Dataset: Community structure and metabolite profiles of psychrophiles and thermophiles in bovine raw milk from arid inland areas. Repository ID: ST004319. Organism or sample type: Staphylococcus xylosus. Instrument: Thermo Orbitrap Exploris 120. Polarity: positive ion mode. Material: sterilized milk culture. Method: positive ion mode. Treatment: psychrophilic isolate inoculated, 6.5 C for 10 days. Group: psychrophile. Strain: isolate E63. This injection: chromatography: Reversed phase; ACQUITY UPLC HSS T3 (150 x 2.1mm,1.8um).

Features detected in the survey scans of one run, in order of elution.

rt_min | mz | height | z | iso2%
7.15 | 723.388 | 3.1e5 | - | -
7.15 | 864.214 | 3.1e5 | - | -
7.15 | 346.750 | 2.6e5 | - | -
7.15 | 714.234 | 2.6e5 | - | -
7.15 | 886.743 | 1.9e5 | - | -
7.15 | 116.071 | 1.3e5 | - | -
7.15 | 867.710 | 1.6e5 | - | -
7.15 | 423.363 | 1.5e5 | - | -
7.15 | 409.441 | 1.1e5 | - | -
7.16 | 850.222 | 4.1e5 | - | -
7.16 | 848.801 | 3.6e5 | - | -
7.16 | 782.955 | 2.5e5 | - | -
7.16 | 410.233 | 2.2e5 | - | -
7.16 | 385.333 | 1.9e5 | - | -
7.16 | 666.506 | 1.7e5 | - | -
7.17 | 863.425 | 3.0e5 | - | -
7.17 | 781.965 | 2.7e5 | - | -
7.17 | 798.320 | 2.3e5 | - | -
7.17 | 231.124 | 1.7e5 | - | -
7.17 | 853.398 | 4.4e5 | - | -
7.17 | 696.564 | 3.6e5 | - | -
7.17 | 311.314 | 3.5e5 | - | -
7.17 | 864.621 | 2.7e5 | - | -
7.17 | 879.516 | 1.8e5 | - | -
7.17 | 768.636 | 1.7e5 | - | -
7.17 | 615.141 | 1.5e5 | - | -
7.17 | 849.400 | 1.4e5 | - | -
7.18 | 844.804 | 4.3e5 | - | -
7.18 | 406.330 | 2.4e5 | - | -
7.18 | 665.518 | 2.3e5 | - | -
7.18 | 879.746 | 2.2e5 | - | -
7.18 | 902.550 | 1.9e5 | - | -
7.18 | 662.501 | 1.6e5 | - | -
7.18 | 932.463 | 1.6e5 | - | -
7.18 | 130.533 | 1.6e5 | - | -
7.18 | 316.321 | 1.4e5 | - | -
7.18 | 668.655 | 1.4e5 | - | -
7.18 | 443.808 | 1.9e5 | - | -
7.18 | 839.416 | 1.8e5 | - | -
7.18 | 113.017 | 1.6e5 | - | -
7.19 | 778.562 | 3.9e5 | - | -
7.19 | 628.500 | 2.5e5 | - | -
7.19 | 466.535 | 2.0e5 | - | -
7.19 | 394.354 | 1.6e5 | - | -
7.19 | 617.515 | 2.5e5 | - | -
7.19 | 122.097 | 2.4e5 | - | -
7.19 | 102.128 | 1.6e5 | - | -
7.19 | 646.501 | 1.5e5 | - | -
7.20 | 862.032 | 3.5e5 | - | -
7.20 | 782.755 | 3.0e5 | - | -
7.20 | 298.274 | 2.8e5 | - | -
7.20 | 426.468 | 1.8e5 | - | -
7.20 | 326.342 | 1.6e5 | - | -
7.20 | 720.465 | 1.4e5 | - | -
7.20 | 820.599 | 3.0e5 | - | -
7.20 | 972.447 | 2.9e5 | 2 | -
7.20 | 602.476 | 2.0e5 | - | -
7.20 | 514.423 | 1.9e5 | - | -
7.20 | 816.387 | 1.8e5 | - | -
7.20 | 552.433 | 1.4e5 | - | -
7.21 | 859.418 | 3.5e5 | - | -
7.21 | 111.522 | 2.2e5 | - | -
7.21 | 370.368 | 1.8e5 | - | -
7.21 | 534.825 | 1.7e5 | - | -
7.21 | 835.610 | 1.6e5 | - | -
7.21 | 781.528 | 2.9e5 | - | -
7.21 | 971.208 | 2.7e5 | - | -
7.21 | 681.455 | 2.6e5 | - | -
7.21 | 368.353 | 2.5e5 | - | -
7.21 | 798.568 | 2.3e5 | - | -
7.21 | 294.280 | 2.1e5 | - | -
7.21 | 558.449 | 2.1e5 | - | -
7.21 | 454.499 | 1.9e5 | - | -
7.21 | 758.569 | 1.8e5 | - | -
7.21 | 694.449 | 1.7e5 | - | -
7.21 | 495.390 | 1.7e5 | - | -
7.21 | 226.181 | 1.5e5 | - | -
7.21 | 131.974 | 1.5e5 | - | -
7.22 | 308.259 | 3.9e5 | - | -
7.22 | 858.626 | 3.2e5 | - | -
7.22 | 584.474 | 2.7e5 | - | -
7.22 | 865.206 | 1.8e5 | - | -
7.22 | 316.322 | 1.7e5 | - | -
7.22 | 816.590 | 2.6e5 | - | -
7.22 | 158.154 | 2.2e5 | - | -
7.22 | 693.526 | 2.1e5 | - | -
7.22 | 932.661 | 1.7e5 | - | -
7.23 | 224.128 | 1.8e5 | - | -
7.23 | 445.367 | 1.6e5 | - | -
7.23 | 245.227 | 2.3e5 | - | -
7.24 | 451.363 | 2.5e5 | - | -
7.24 | 862.624 | 3.1e5 | - | -
7.24 | 738.507 | 2.4e5 | - | -
7.24 | 350.342 | 2.3e5 | - | -
7.24 | 584.422 | 1.9e5 | - | -
7.24 | 774.559 | 1.7e5 | - | -
7.25 | 864.215 | 4.0e5 | - | -
7.25 | 373.099 | 2.9e5 | - | -
7.25 | 251.047 | 2.5e5 | - | -
7.25 | 939.784 | 2.1e5 | - | -
7.25 | 342.401 | 2.0e5 | - | -
7.25 | 299.062 | 3.5e5 | - | -
7.25 | 844.013 | 3.4e5 | - | -
7.25 | 149.045 | 2.5e5 | - | -
7.25 | 855.421 | 2.3e5 | - | -
7.26 | 167.056 | 4.4e5 | - | -
7.26 | 855.220 | 3.2e5 | - | -
7.26 | 860.218 | 2.2e5 | - | -
7.26 | 782.956 | 2.2e5 | - | -
7.26 | 621.711 | 2.0e5 | - | -
7.26 | 859.417 | 4.0e5 | - | -
7.26 | 863.618 | 3.7e5 | - | -
7.26 | 781.564 | 3.4e5 | - | -
7.26 | 658.511 | 2.5e5 | - | -
7.26 | 213.114 | 2.2e5 | - | -
7.26 | 722.448 | 2.1e5 | - | -
7.26 | 262.181 | 2.0e5 | - | -
7.26 | 699.494 | 1.9e5 | - | -
7.26 | 224.063 | 1.8e5 | - | -
7.26 | 544.842 | 1.8e5 | - | -
7.27 | 104.107 | 3.1e5 | - | -
7.27 | 409.311 | 2.5e5 | - | -
7.27 | 443.299 | 2.1e5 | - | -
7.27 | 226.181 | 1.8e5 | - | -
7.27 | 778.157 | 2.7e5 | - | -
7.27 | 858.827 | 2.4e5 | - | -
7.27 | 860.410 | 2.1e5 | - | -
7.28 | 343.212 | 2.9e5 | - | -
7.28 | 406.331 | 1.8e5 | - | -
7.28 | 425.290 | 2.7e5 | - | -
7.28 | 646.502 | 2.5e5 | - | -
7.28 | 628.501 | 2.3e5 | - | -
7.28 | 865.008 | 2.2e5 | - | -
7.28 | 593.277 | 1.6e5 | - | -
7.28 | 224.128 | 1.6e5 | - | -
7.29 | 781.764 | 4.0e5 | - | -
7.29 | 656.227 | 3.3e5 | - | -
7.29 | 932.685 | 3.1e5 | - | -
7.29 | 817.581 | 3.0e5 | - | -
7.29 | 879.517 | 2.7e5 | - | -
7.29 | 849.400 | 2.5e5 | - | -
7.29 | 355.283 | 2.2e5 | - | -
7.29 | 859.617 | 3.6e5 | - | -
7.29 | 383.445 | 2.6e5 | - | -
7.29 | 548.363 | 2.1e5 | - | -
7.30 | 595.158 | 3.1e5 | - | -
7.30 | 798.568 | 3.1e5 | - | -
7.30 | 123.092 | 2.8e5 | - | -
7.30 | 647.342 | 2.8e5 | - | -
7.30 | 846.617 | 2.1e5 | - | -
7.30 | 784.660 | 1.6e5 | - | -
7.30 | 538.621 | 1.5e5 | - | -
7.31 | 840.208 | 4.0e5 | - | -
7.31 | 565.567 | 2.1e5 | - | -
7.31 | 426.468 | 2.0e5 | - | -
7.31 | 692.158 | 3.2e5 | - | -
7.32 | 859.417 | 3.3e5 | - | -
7.32 | 864.415 | 2.8e5 | - | -
7.32 | 495.390 | 2.7e5 | - | -
7.32 | 284.332 | 1.9e5 | - | -
7.32 | 258.128 | 1.7e5 | - | -
7.32 | 280.163 | 1.5e5 | - | -
7.32 | 354.396 | 1.5e5 | - | -
7.32 | 782.756 | 3.5e5 | - | -
7.32 | 845.005 | 2.4e5 | - | -
7.32 | 862.431 | 2.4e5 | - | -
7.32 | 842.673 | 2.2e5 | - | -
7.32 | 842.622 | 1.7e5 | - | -
7.32 | 856.015 | 1.6e5 | - | -
7.33 | 508.582 | 2.1e5 | - | -
7.33 | 699.494 | 1.8e5 | - | -
7.33 | 862.626 | 3.0e5 | - | -
7.33 | 816.789 | 2.4e5 | - | -
7.33 | 356.417 | 1.9e5 | - | -
7.34 | 364.343 | 3.0e5 | - | -
7.34 | 973.689 | 2.7e5 | - | -
7.34 | 194.118 | 2.6e5 | - | -
7.34 | 487.325 | 1.8e5 | - | -
7.34 | 696.564 | 3.5e5 | - | -
7.34 | 680.541 | 3.0e5 | - | -
7.34 | 799.558 | 2.9e5 | - | -
7.34 | 337.315 | 2.8e5 | - | -
7.34 | 860.018 | 2.6e5 | - | -
7.34 | 777.367 | 2.5e5 | - | -
7.34 | 967.201 | 2.1e5 | - | -
7.34 | 958.632 | 1.5e5 | - | -
7.35 | 973.938 | 2.9e5 | - | -
7.35 | 959.688 | 2.5e5 | - | -
7.35 | 387.253 | 1.7e5 | - | -
7.35 | 750.478 | 1.7e5 | - | -
7.35 | 534.825 | 2.5e5 | - | -
7.35 | 947.592 | 2.0e5 | - | -
7.35 | 226.181 | 1.9e5 | - | -
7.35 | 850.220 | 3.4e5 | - | -
7.35 | 863.424 | 2.5e5 | - | -
7.36 | 458.318 | 3.3e5 | - | -
7.36 | 876.565 | 2.7e5 | - | -
7.36 | 487.212 | 2.2e5 | - | -
7.36 | 709.409 | 2.1e5 | - | -
7.36 | 619.440 | 2.0e5 | - | -
7.36 | 158.154 | 1.8e5 | - | -
7.36 | 589.392 | 3.9e5 | - | -
7.36 | 844.210 | 3.0e5 | - | -
7.36 | 849.401 | 3.0e5 | - | -
7.36 | 145.986 | 2.5e5 | - | -
7.37 | 864.810 | 2.4e5 | - | -
7.37 | 665.520 | 2.2e5 | - | -
7.37 | 617.515 | 2.1e5 | - | -
7.37 | 879.746 | 2.0e5 | - | -
7.37 | 865.207 | 2.4e5 | - | -
7.37 | 545.403 | 1.7e5 | - | -
7.38 | 782.557 | 3.0e5 | - | -
7.38 | 783.549 | 2.0e5 | - | -
7.38 | 974.187 | 1.6e5 | - | -
7.38 | 781.563 | 2.5e5 | - | -
7.38 | 615.141 | 1.9e5 | - | -
7.38 | 751.629 | 1.7e5 | - | -
7.39 | 111.522 | 2.2e5 | - | -
7.39 | 297.241 | 1.9e5 | - | -
7.39 | 397.383 | 1.9e5 | - | -
7.39 | 781.965 | 2.5e5 | - | -
7.40 | 427.246 | 3.0e5 | - | -
7.40 | 118.528 | 2.5e5 | - | -
7.40 | 546.369 | 2.5e5 | - | -
7.40 | 782.956 | 2.1e5 | - | -
7.40 | 902.547 | 1.8e5 | - | -
7.40 | 594.159 | 1.6e5 | - | -
7.40 | 408.332 | 4.3e5 | - | -
7.40 | 696.343 | 3.8e5 | - | -
7.40 | 700.316 | 3.4e5 | - | -
7.40 | 858.827 | 2.8e5 | - | -
7.40 | 782.567 | 2.5e5 | - | -
7.40 | 856.414 | 2.3e5 | - | -
7.40 | 840.007 | 2.3e5 | - | -
7.40 | 453.362 | 2.2e5 | - | -
7.40 | 845.204 | 1.7e5 | - | -
7.40 | 731.492 | 1.5e5 | - | -
7.41 | 633.419 | 3.7e5 | - | -
7.41 | 497.389 | 2.7e5 | - | -
7.41 | 843.214 | 2.4e5 | - | -
7.41 | 443.298 | 1.7e5 | - | -
7.41 | 407.657 | 4.1e5 | - | -
7.41 | 680.349 | 2.8e5 | - | -
7.41 | 841.400 | 2.6e5 | - | -
7.41 | 482.370 | 1.7e5 | - | -
7.42 | 860.810 | 2.1e5 | - | -
7.42 | 947.593 | 1.9e5 | - | -
7.42 | 124.081 | 1.7e5 | - | -
7.42 | 529.345 | 1.8e5 | - | -
7.43 | 397.384 | 2.2e5 | - | -
7.43 | 862.624 | 2.9e5 | 1 | -
7.43 | 846.617 | 2.5e5 | - | -
7.43 | 621.711 | 2.2e5 | - | -
7.43 | 792.606 | 2.1e5 | - | -
7.43 | 551.327 | 2.0e5 | - | -
7.43 | 778.760 | 1.9e5 | - | -
7.43 | 715.234 | 1.8e5 | - | -
7.43 | 401.219 | 1.8e5 | - | -
7.43 | 536.438 | 1.6e5 | - | -
7.43 | 541.121 | 1.5e5 | - | -
7.43 | 487.325 | 1.3e5 | - | -
7.44 | 628.465 | 3.8e5 | - | -
7.44 | 576.333 | 3.7e5 | - | -
7.44 | 541.415 | 3.2e5 | - | -
7.44 | 860.216 | 2.9e5 | - | -
7.44 | 691.368 | 2.5e5 | - | -
7.44 | 817.581 | 2.4e5 | - | -
7.44 | 859.217 | 2.3e5 | - | -
7.44 | 682.636 | 2.1e5 | - | -
7.44 | 966.949 | 2.0e5 | - | -
7.44 | 158.154 | 2.0e5 | - | -
7.44 | 200.973 | 1.8e5 | - | -
7.44 | 867.710 | 1.5e5 | - | -
7.45 | 832.241 | 2.1e5 | - | -
7.45 | 932.661 | 1.5e5 | - | -
7.45 | 215.126 | 1.3e5 | - | -
7.45 | 101.747 | 3.3e5 | - | -
7.46 | 617.515 | 1.9e5 | - | -
7.46 | 657.434 | 1.6e5 | - | -
7.47 | 609.299 | 3.0e5 | - | -
7.47 | 710.219 | 2.0e5 | - | -
7.47 | 844.211 | 3.5e5 | - | -
